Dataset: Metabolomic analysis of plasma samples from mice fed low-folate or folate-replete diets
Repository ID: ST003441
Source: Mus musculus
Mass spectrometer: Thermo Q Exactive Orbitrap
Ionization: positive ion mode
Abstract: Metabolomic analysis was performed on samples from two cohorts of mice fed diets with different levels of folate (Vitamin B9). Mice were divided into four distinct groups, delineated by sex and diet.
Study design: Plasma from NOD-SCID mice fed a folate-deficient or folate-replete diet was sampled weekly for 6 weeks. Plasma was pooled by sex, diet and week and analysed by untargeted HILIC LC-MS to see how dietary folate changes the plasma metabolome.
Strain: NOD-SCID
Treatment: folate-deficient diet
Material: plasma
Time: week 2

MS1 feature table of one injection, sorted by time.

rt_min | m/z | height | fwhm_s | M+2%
8.90 | 919.721 | 4.3e5 | 12 | -
8.90 | 111.055 | 4.1e5 | 27 | -
8.92 | 221.018 | 6.2e5 | 10 | -
8.92 | 132.060 | 5.8e5 | 6 | -
8.92 | 515.212 | 4.7e5 | 6 | -
8.92 | 970.699 | 4.3e5 | 13 | -
8.92 | 167.092 | 3.6e5 | 22 | -
8.92 | 111.068 | 3.5e5 | 16 | -
8.94 | 468.141 | 9.1e5 | 13 | -
8.94 | 156.026 | 5.1e5 | 8 | -
8.94 | 714.567 | 4.7e5 | 10 | -
8.94 | 156.067 | 3.2e5 | 15 | -
8.94 | 71.073 | 3.0e5 | 9 | -
8.96 | 258.220 | 9.9e5 | 10 | -
8.96 | 117.076 | 6.4e5 | 12 | -
8.96 | 676.264 | 4.7e5 | 16 | -
8.96 | 469.197 | 4.3e5 | 7 | -
8.98 | 968.359 | 9.7e5 | 10 | -
8.98 | 257.997 | 7.2e5 | 12 | -
8.98 | 87.079 | 5.7e5 | 10 | -
9.00 | 132.085 | 9.5e5 | 12 | -
9.00 | 132.087 | 8.4e5 | 10 | -
9.00 | 970.586 | 7.3e5 | 18 | -
9.00 | 72.055 | 6.5e5 | 9 | -
9.00 | 115.050 | 3.9e5 | 8 | -
9.00 | 135.096 | 3.8e5 | 9 | -
9.02 | 873.427 | 9.1e5 | 16 | -
9.02 | 744.772 | 5.5e5 | 7 | -
9.02 | 327.140 | 4.8e5 | 16 | -
9.02 | 329.005 | 2.4e5 | 21 | -
9.06 | 318.129 | 1.0e6 | 16 | -
9.06 | 156.025 | 6.1e5 | 24 | -
9.06 | 165.081 | 3.9e5 | 9 | -
9.06 | 279.159 | 3.8e5 | 137 | -
9.06 | 875.631 | 3.6e5 | 13 | -
9.06 | 374.091 | 3.4e5 | 10 | -
9.06 | 157.083 | 3.0e5 | 10 | -
9.06 | 189.113 | 2.3e5 | 9 | -
9.08 | 968.472 | 8.4e5 | 13 | -
9.08 | 873.628 | 5.8e5 | 29 | -
